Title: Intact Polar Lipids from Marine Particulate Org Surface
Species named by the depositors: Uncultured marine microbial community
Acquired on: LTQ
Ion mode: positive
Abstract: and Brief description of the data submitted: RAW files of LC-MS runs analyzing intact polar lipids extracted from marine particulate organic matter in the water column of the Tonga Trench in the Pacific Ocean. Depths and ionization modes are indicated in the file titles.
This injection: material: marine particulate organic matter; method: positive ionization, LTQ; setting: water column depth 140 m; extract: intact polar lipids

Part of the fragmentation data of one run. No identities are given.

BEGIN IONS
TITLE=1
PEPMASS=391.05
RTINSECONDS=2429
113.095 6
148.943 100
166.996 26
278.966 39
372.091 8
END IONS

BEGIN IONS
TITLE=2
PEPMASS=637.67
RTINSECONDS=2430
199.077 6
221.091 20
265.165 15
309.056 8
333.916 15
341.083 10
355.777 29
377.832 22
384.999 17
400.295 6
421.769 16
443.455 5
494.277 10
494.960 7
502.900 100
584.747 10
585.400 14
606.774 15
607.821 9
619.243 16
620.405 24
628.811 22
END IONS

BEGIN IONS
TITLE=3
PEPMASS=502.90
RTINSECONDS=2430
177.138 19
199.173 12
221.018 30
243.104 13
265.165 15
283.190 5
309.226 8
353.102 8
375.337 4
397.137 4
427.454 4
428.331 8
450.181 14
450.951 5
458.666 11
459.374 5
472.309 7
473.009 4
480.852 23
484.961 4
494.185 100
495.102 4
END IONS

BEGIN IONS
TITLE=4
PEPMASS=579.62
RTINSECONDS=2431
176.993 7
221.095 12
313.149 8
319.653 10
341.772 24
357.194 12
363.668 11
364.335 8
385.748 14
407.702 8
429.704 8
450.332 15
458.734 68
459.504 28
526.884 16
548.699 7
549.379 9
561.282 12
562.416 28
564.325 7
570.729 100
571.354 13
END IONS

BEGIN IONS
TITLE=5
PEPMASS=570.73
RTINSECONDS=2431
177.044 21
199.068 32
221.171 40
265.044 16
273.771 35
309.207 14
313.148 8
317.720 7
341.694 59
357.113 40
363.748 26
385.192 15
397.339 11
406.410 9
419.083 9
436.661 8
450.243 50
458.859 100
504.959 9
526.872 10
547.170 9
548.624 13
END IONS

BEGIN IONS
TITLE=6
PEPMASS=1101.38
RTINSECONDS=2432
334.970 33
359.169 42
387.165 47
496.482 37
513.373 49
519.435 68
529.385 100
555.233 47
573.141 52
617.147 67
661.232 48
686.011 33
689.537 39
780.259 36
837.445 36
881.299 60
927.638 33
1013.332 48
1055.713 37
1057.101 35
1081.387 80
1083.354 93
END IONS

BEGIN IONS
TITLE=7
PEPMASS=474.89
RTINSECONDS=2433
133.064 34
165.154 68
176.908 26
195.104 23
199.029 97
208.972 41
221.111 100
229.739 100
243.011 45
265.022 48
273.695 30
295.771 65
309.331 26
315.165 20
333.408 64
341.203 41
353.096 38
397.363 19
428.991 32
430.440 55
453.007 70
466.390 34
END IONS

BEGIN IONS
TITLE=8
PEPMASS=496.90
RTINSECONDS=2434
164.977 100
199.153 60
209.000 45
221.053 82
234.922 21
243.028 37
265.001 48
271.120 29
290.254 31
295.714 29
299.249 23
309.205 33
311.782 52
341.084 21
353.165 25
383.355 21
397.279 33
428.993 29
453.308 52
474.504 91
475.280 21
487.986 46
END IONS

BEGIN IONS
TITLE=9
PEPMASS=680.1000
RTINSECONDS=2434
265.151 19
451.259 14
457.393 14
489.764 14
540.183 14
623.175 21
624.407 13
625.421 15
626.985 60
633.036 15
633.871 13
635.165 29
642.882 16
643.911 14
644.690 21
647.317 14
652.260 23
660.982 98
661.647 64
662.568 57
663.408 100
670.658 23
END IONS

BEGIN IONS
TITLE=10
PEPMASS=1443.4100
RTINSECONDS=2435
1275.563 17
1301.710 17
1306.913 15
1314.893 34
1327.533 19
1355.359 28
1362.120 100
1371.438 25
1380.879 27
1381.528 29
1388.583 23
1389.700 17
1394.196 20
1395.038 15
1398.115 43
1405.182 54
1407.603 22
1408.932 26
1410.878 19
1413.422 45
1415.995 65
1423.651 38
END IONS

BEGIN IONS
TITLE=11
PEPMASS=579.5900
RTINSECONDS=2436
177.015 9
221.117 15
243.216 5
265.111 8
313.295 12
319.707 11
341.807 21
357.229 11
358.295 6
363.821 26
408.225 5
450.202 13
450.964 8
458.930 95
459.962 9
526.966 21
549.044 10
561.302 15
562.425 33
564.234 5
570.783 100
571.524 6
END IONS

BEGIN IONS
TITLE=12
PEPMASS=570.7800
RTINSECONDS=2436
168.065 10
177.105 14
199.126 18
221.004 22
243.109 27
265.276 15
313.246 12
341.686 48
353.153 8
356.817 16
357.441 11
363.717 13
385.476 14
428.329 12
450.145 53
458.764 100
503.289 7
507.550 7
518.111 15
526.769 15
547.326 8
548.839 12
END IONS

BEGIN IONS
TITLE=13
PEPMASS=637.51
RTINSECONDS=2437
177.114 8
199.090 9
221.068 19
265.131 9
309.211 7
333.817 11
341.133 11
355.767 27
377.662 15
385.092 16
399.650 24
421.734 11
442.226 9
443.474 7
494.432 13
502.893 100
585.055 17
607.041 16
617.973 22
619.132 13
620.347 21
628.687 6
END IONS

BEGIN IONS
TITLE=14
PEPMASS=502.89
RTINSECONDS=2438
154.901 4
177.083 14
199.111 6
221.055 24
238.977 4
243.100 16
252.135 7
265.119 9
273.266 17
274.163 5
287.167 9
296.110 8
353.067 8
396.761 8
415.201 4
419.141 7
428.652 5
437.028 5
441.248 8
458.865 6
472.085 6
494.354 100
END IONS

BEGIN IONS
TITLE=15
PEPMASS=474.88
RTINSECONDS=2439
133.091 32
165.057 98
174.885 18
177.122 77
191.065 19
199.079 82
208.133 23
209.068 93
221.019 100
235.123 18
243.148 77
246.152 31
265.054 51
295.324 42
309.001 42
334.242 18
341.124 21
385.167 37
386.676 30
429.104 55
452.683 49
466.246 24
END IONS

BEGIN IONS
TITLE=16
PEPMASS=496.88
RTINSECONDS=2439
165.095 63
177.146 91
199.145 76
209.107 100
221.033 80
235.107 36
243.026 48
252.754 22
265.178 28
289.688 85
309.142 24
315.117 25
340.861 19
353.103 49
355.664 21
385.204 36
429.049 28
444.010 20
452.766 85
453.445 17
475.021 57
488.317 20
END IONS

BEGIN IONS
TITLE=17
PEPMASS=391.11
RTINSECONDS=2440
112.993 7
148.920 100
166.991 24
260.712 12
279.042 37
371.986 8
END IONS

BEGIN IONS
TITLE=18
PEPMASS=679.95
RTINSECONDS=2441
464.365 15
542.725 28
564.231 15
565.228 19
571.914 15
576.588 15
591.080 18
600.403 22
618.365 44
619.927 17
623.213 38
624.306 16
627.053 30
635.378 26
642.774 31
644.508 18
647.887 16
660.631 39
661.473 100
662.521 42
663.432 73
669.946 42
END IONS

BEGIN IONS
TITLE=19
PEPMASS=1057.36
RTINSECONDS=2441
291.150 22
309.262 29
335.077 26
397.067 87
485.159 22
513.248 20
529.339 21
557.222 29
661.226 30
689.374 37
747.462 27
793.008 27
793.678 22
828.573 21
862.915 30
881.574 44
969.537 63
987.574 29
1002.076 27
1013.347 100
1032.714 81
1035.880 87
END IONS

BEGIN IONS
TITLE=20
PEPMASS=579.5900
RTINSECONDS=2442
177.158 7
221.104 12
252.170 5
265.111 5
309.167 5
313.234 7
317.703 6
342.274 7
357.169 12
364.325 7
386.280 6
407.829 11
429.469 8
450.409 17
458.896 100
527.027 15
548.926 14
561.339 10
562.280 17
562.946 7
570.763 98
571.443 7
END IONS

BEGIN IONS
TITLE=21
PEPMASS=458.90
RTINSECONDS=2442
132.949 3
177.171 5
207.761 6
221.117 17
229.782 10
243.044 6
265.052 12
287.096 3
295.723 6
300.041 3
309.000 7
339.084 2
375.354 3
397.160 8
406.378 6
414.848 9
419.345 3
428.211 7
428.900 3
437.371 4
450.149 100
450.780 27
END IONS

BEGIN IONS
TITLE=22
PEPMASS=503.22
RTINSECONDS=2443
161.201 2
175.063 10
177.067 100
179.107 3
219.006 6
221.159 49
223.199 7
239.146 6
265.088 40
267.085 7
281.086 9
283.167 18
309.170 46
311.198 4
327.220 15
353.134 23
371.271 22
397.131 26
415.227 65
441.098 6
459.234 79
485.316 20
END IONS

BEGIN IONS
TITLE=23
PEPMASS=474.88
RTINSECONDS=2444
133.133 23
165.100 81
176.986 73
199.119 53
209.001 61
221.097 51
235.073 21
251.925 54
253.144 24
264.971 45
268.173 43
271.215 20
290.265 23
341.049 24
353.154 33
376.099 19
398.408 22
428.956 37
430.800 100
452.543 53
453.270 22
466.001 26
END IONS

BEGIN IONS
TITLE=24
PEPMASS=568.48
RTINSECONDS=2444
221.064 3
251.768 5
291.281 7
309.127 3
317.233 4
330.832 9
335.149 3
352.773 9
374.707 10
452.955 5
454.974 2
475.099 3
496.925 100
497.826 2
506.802 2
515.851 5
537.804 4
547.360 2
550.560 3
551.191 3
551.892 2
559.818 73
END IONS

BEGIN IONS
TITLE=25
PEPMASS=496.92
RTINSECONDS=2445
165.038 49
177.087 57
199.015 13
209.010 47
221.206 71
230.109 18
235.244 13
242.957 28
264.954 21
267.715 100
287.109 15
290.209 20
296.919 13
312.205 14
353.149 14
385.153 13
428.880 18
452.706 17
453.349 12
472.959 14
474.795 25
475.427 14
END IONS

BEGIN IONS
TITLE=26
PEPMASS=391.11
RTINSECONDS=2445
112.976 7
148.951 100
166.977 28
260.739 10
278.992 38
371.978 9
END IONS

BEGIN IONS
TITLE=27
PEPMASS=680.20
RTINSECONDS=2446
520.842 11
529.294 19
543.102 11
544.171 14
560.964 10
567.107 10
587.268 51
591.350 13
618.454 13
619.281 15
620.394 13
623.183 29
626.950 14
633.038 10
645.302 15
648.367 10
652.226 10
660.585 15
661.337 56
662.539 41
663.270 100
670.143 27
END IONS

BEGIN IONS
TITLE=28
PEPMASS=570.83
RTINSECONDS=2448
177.023 11
221.145 52
243.285 13
264.878 24
309.035 5
313.156 5
319.704 9
341.721 7
357.191 11
383.673 6
406.213 9
414.656 5
450.308 43
458.656 100
459.479 9
488.491 6
507.449 9
524.447 7
526.766 45
547.204 6
549.017 17
555.486 11
END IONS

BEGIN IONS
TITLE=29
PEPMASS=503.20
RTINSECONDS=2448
161.108 3
175.081 14
177.041 100
219.018 4
221.073 59
223.148 12
239.130 11
263.018 3
265.106 57
267.163 8
280.963 9
283.174 13
309.146 49
311.145 4
327.217 25
353.204 39
371.252 23
397.145 26
415.243 90
441.152 9
459.270 80
485.298 27
END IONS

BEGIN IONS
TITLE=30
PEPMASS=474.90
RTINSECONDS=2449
133.036 22
164.986 78
177.073 68
198.977 38
209.058 66
221.055 63
243.043 70
251.010 20
253.125 22
265.027 30
265.863 22
271.182 26
273.787 28
309.014 25
332.112 15
353.299 24
385.211 23
397.014 22
398.418 15
429.076 46
431.204 49
452.765 100
END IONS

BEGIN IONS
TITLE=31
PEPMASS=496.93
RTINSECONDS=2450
165.122 53
177.151 43
199.118 45
209.037 47
220.994 100
243.053 27
252.925 14
268.169 13
271.162 14
273.858 58
282.341 17
295.720 23
309.208 13
311.914 35
353.145 11
385.079 24
397.264 15
429.027 22
452.893 71
472.763 16
474.720 16
475.386 14
END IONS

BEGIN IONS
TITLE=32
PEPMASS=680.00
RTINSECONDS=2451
308.991 10
441.293 10
451.035 10
456.880 11
487.048 10
521.942 9
542.969 10
567.202 17
577.656 10
587.039 14
600.364 16
604.215 11
618.273 26
619.175 10
623.077 26
626.993 77
632.371 10
638.790 11
660.545 34
661.389 100
662.535 32
663.414 30
END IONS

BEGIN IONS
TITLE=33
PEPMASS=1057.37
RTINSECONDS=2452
323.217 54
397.163 64
467.009 39
469.285 28
483.297 33
485.171 31
557.217 56
571.407 24
644.986 32
649.101 30
661.466 38
704.973 74
782.751 39
793.354 38
837.456 62
861.853 40
907.380 46
925.468 47
931.115 100
1013.378 31
1038.497 52
1039.141 28
END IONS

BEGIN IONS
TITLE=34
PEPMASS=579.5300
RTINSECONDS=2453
177.001 6
221.124 13
265.116 6
295.705 12
309.058 4
313.180 8
319.780 11
341.831 24
357.016 12
363.784 21
385.721 16
407.686 7
450.092 11
450.875 8
458.869 100
459.750 5
518.280 6
526.846 12
548.860 17
561.385 10
562.506 21
570.803 77
END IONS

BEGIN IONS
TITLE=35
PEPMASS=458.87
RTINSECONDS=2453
133.032 5
177.160 4
199.027 13
221.072 19
239.223 2
243.251 8
265.201 8
287.049 3
295.721 3
353.335 2
397.071 4
406.082 10
414.670 3
415.370 3
428.100 3
436.719 2
450.273 100
END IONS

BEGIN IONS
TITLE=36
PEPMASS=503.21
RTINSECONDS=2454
175.034 14
177.086 100
179.075 3
219.127 9
221.141 43
223.133 7
239.139 10
263.164 3
265.119 52
267.046 8
281.047 11
283.065 14
309.091 51
311.224 3
327.208 20
353.119 31
371.231 26
397.266 31
415.236 71
441.146 11
459.266 84
485.246 19
END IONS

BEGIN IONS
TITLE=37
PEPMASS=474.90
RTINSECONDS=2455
132.946 18
147.018 20
165.053 56
177.130 35
191.105 28
199.124 35
209.096 68
220.973 100
243.068 34
251.299 48
264.981 41
279.189 30
299.169 18
309.148 27
311.826 43
334.099 27
353.083 27
397.259 25
428.959 38
431.182 46
452.764 46
453.414 21
END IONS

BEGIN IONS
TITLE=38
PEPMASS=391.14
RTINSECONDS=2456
113.075 6
148.935 100
166.979 23
278.991 41
371.954 7
END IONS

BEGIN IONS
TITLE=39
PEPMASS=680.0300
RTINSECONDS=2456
351.193 11
486.901 11
543.128 23
562.126 17
567.131 24
587.214 16
618.420 21
619.239 16
623.254 15
625.486 12
626.948 28
636.157 11
643.183 16
646.894 16
649.584 15
650.436 25
657.606 15
660.309 36
661.315 100
662.326 82
663.281 83
670.417 19
END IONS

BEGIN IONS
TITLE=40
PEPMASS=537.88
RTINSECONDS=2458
221.240 5
281.001 34
281.991 40
283.109 9
291.265 7
299.011 9
299.841 4
317.283 5
352.722 4
458.811 4
465.565 5
474.720 100
494.213 5
503.443 14
504.059 32
504.987 7
508.488 4
519.354 39
519.983 82
521.042 9
527.898 5
528.809 9
END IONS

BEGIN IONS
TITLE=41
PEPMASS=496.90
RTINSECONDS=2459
165.082 48
177.126 16
199.180 14
209.093 16
221.046 67
243.189 65
253.031 17
265.036 23
287.239 22
289.688 100
309.063 14
331.145 8
334.003 12
341.313 15
355.723 10
385.046 15
396.906 16
428.943 27
430.656 9
444.753 9
452.731 53
475.470 17
END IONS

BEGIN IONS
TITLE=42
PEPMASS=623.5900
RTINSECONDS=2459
177.107 8
199.098 9
221.034 14
243.155 4
265.096 10
309.069 7
313.083 10
339.651 6
341.763 21
353.162 5
357.070 13
363.711 23
429.387 5
494.000 9
502.816 78
561.531 6
570.849 14
592.748 9
593.430 5
605.216 100
606.269 29
614.731 48
END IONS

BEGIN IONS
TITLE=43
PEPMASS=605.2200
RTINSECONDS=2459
186.791 24
221.172 100
262.769 19
264.880 72
321.316 23
353.256 50
410.176 49
441.175 21
455.346 41
459.329 37
499.203 42
513.141 21
516.360 42
534.173 32
543.362 52
545.471 20
561.807 25
569.077 29
573.287 25
577.301 21
583.419 40
587.148 89
END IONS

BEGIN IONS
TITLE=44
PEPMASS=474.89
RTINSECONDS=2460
133.069 22
155.024 17
165.107 84
177.164 50
199.168 48
209.107 47
221.155 89
235.186 17
242.935 32
265.067 26
273.779 32
287.179 27
289.744 100
309.169 26
312.220 27
353.139 23
385.102 16
421.967 22
429.083 50
452.696 61
459.260 17
466.203 17
END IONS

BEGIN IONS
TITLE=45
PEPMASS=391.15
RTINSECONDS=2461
113.010 7
148.917 100
166.914 27
260.005 4
260.712 10
279.055 39
372.030 5
END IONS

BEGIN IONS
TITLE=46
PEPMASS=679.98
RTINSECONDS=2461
352.792 15
451.081 18
486.734 32
505.385 14
517.385 18
548.932 22
571.168 14
600.503 42
614.606 15
618.143 16
619.285 27
620.282 13
623.048 42
627.018 71
634.841 19
644.967 15
648.262 14
653.357 14
660.864 85
661.495 100
662.322 60
663.261 76
END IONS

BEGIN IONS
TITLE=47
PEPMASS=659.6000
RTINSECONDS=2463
220.997 17
221.772 7
243.083 8
265.030 12
308.938 10
341.250 15
355.749 33
377.686 24
385.166 24
396.999 7
421.690 11
516.405 17
524.861 100
552.480 7
606.344 13
607.064 17
628.870 18
635.413 8
640.829 9
642.028 20
642.996 13
650.815 13
END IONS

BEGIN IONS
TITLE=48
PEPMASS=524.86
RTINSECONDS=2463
146.087 27
154.997 10
176.995 52
199.192 15
221.057 100
243.068 26
265.282 19
287.256 31
295.791 32
300.889 13
309.030 20
327.176 13
352.983 44
397.380 15
472.154 41
481.165 41
482.054 8
484.979 14
494.393 79
502.814 88
511.434 10
516.445 94
END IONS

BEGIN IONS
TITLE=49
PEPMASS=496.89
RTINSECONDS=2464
165.126 54
176.989 24
191.192 20
209.143 39
221.224 100
229.774 45
235.201 25
239.119 14
252.903 36
265.104 33
268.274 16
271.236 19
279.186 31
282.896 12
290.194 35
315.058 15
331.250 12
353.734 13
385.009 13
429.114 21
453.119 31
474.799 40
END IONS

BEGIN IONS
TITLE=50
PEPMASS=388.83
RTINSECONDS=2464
122.060 2
166.966 2
194.974 11
274.115 3
275.087 4
296.058 4
329.252 4
342.964 3
345.830 2
371.002 100
372.233 18
END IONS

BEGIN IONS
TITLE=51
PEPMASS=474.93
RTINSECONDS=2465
133.047 24
165.101 55
177.123 31
199.195 54
209.048 19
221.083 100
243.039 42
250.973 11
252.008 52
265.104 28
271.093 14
290.208 17
295.731 19
309.027 33
311.827 35
353.000 24
385.209 20
429.024 23
430.939 52
432.023 17
452.883 49
466.314 12
END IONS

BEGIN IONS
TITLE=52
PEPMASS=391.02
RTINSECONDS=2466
113.014 7
148.910 100
166.927 26
260.755 11
279.014 37
372.073 9
END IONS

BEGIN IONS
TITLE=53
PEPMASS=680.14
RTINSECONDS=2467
427.116 7
486.365 10
487.228 8
529.342 8
542.946 11
563.690 8
565.196 8
574.288 7
585.062 11
591.421 8
623.156 18
624.392 8
626.960 21
633.044 7
634.428 9
635.467 8
644.606 11
656.959 8
660.706 22
661.508 36
662.758 43
663.364 100
END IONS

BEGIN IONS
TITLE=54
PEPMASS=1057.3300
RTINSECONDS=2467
303.262 34
309.135 47
335.281 27
343.323 27
351.042 28
353.315 39
441.266 27
487.001 43
513.236 62
527.368 40
529.245 100
573.263 41
598.956 29
601.308 31
617.242 77
710.945 32
749.425 36
751.190 61
969.564 58
1013.543 45
1038.418 37
1047.374 38
END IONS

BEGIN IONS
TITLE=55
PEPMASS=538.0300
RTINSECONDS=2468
280.989 21
281.995 30
283.141 7
291.207 4
298.984 4
299.834 3
330.664 5
352.653 7
458.436 4
466.290 7
474.786 100
478.058 4
493.806 7
503.305 3
503.962 27
504.921 18
508.281 6
515.822 3
519.354 13
519.996 66
520.974 26
527.815 5
END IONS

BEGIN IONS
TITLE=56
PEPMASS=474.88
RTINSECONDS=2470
133.005 18
165.106 78
177.059 41
199.137 43
209.135 41
221.054 100
243.033 62
253.214 15
264.998 28
268.307 22
271.181 16
295.700 15
296.964 19
309.172 22
317.739 14
342.126 14
353.120 12
355.711 14
377.360 14
429.120 35
431.363 15
452.895 78
END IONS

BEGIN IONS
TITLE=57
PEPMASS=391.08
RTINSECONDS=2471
112.969 6
148.924 100
167.008 25
260.039 4
260.810 9
279.067 38
371.955 8
END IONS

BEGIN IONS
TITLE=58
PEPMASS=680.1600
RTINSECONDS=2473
184.095 14
265.175 14
470.941 15
542.759 21
564.990 30
567.032 31
586.222 20
600.325 20
611.737 23
618.503 25
619.443 31
621.266 19
623.256 29
625.298 17
627.032 63
644.057 14
651.872 17
660.762 80
661.401 85
662.194 100
663.191 74
666.317 23
END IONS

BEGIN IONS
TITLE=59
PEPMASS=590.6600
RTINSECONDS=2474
177.150 6
199.079 4
221.172 8
265.040 5
273.342 10
291.292 11
309.225 4
317.393 11
331.296 7
335.194 7
352.827 19
374.795 16
396.460 9
397.140 4
496.886 4
518.755 99
519.587 54
537.927 12
559.712 7
560.532 4
573.087 13
581.814 100
END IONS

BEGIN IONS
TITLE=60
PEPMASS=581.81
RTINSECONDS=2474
165.128 6
177.126 5
221.264 4
239.186 4
247.237 6
273.766 7
291.339 10
309.226 4
330.739 10
332.367 4
335.107 4
341.307 4
344.259 5
352.661 15
397.137 8
441.242 4
496.838 4
510.262 5
518.657 100
538.167 4
559.960 5
564.494 6
END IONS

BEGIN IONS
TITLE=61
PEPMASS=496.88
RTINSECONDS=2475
165.046 62
177.133 67
199.151 58
208.938 56
221.127 80
229.737 59
246.126 28
251.798 61
253.070 46
259.205 22
264.901 26
289.715 100
311.703 82
317.975 46
333.307 34
341.075 46
353.151 22
388.114 28
429.032 30
452.745 75
473.106 20
474.913 99
END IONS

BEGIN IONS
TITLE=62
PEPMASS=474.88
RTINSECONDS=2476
133.061 26
165.045 64
166.084 17
177.041 56
199.113 59
209.049 67
221.134 100
223.206 19
242.913 76
252.127 17
253.072 18
265.165 66
268.189 13
271.122 27
287.076 14
352.996 30
384.932 20
399.853 13
428.992 28
430.528 68
431.318 29
452.768 52
END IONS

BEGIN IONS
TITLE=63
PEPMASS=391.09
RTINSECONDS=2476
113.006 7
148.926 100
166.995 27
279.060 42
371.995 7
END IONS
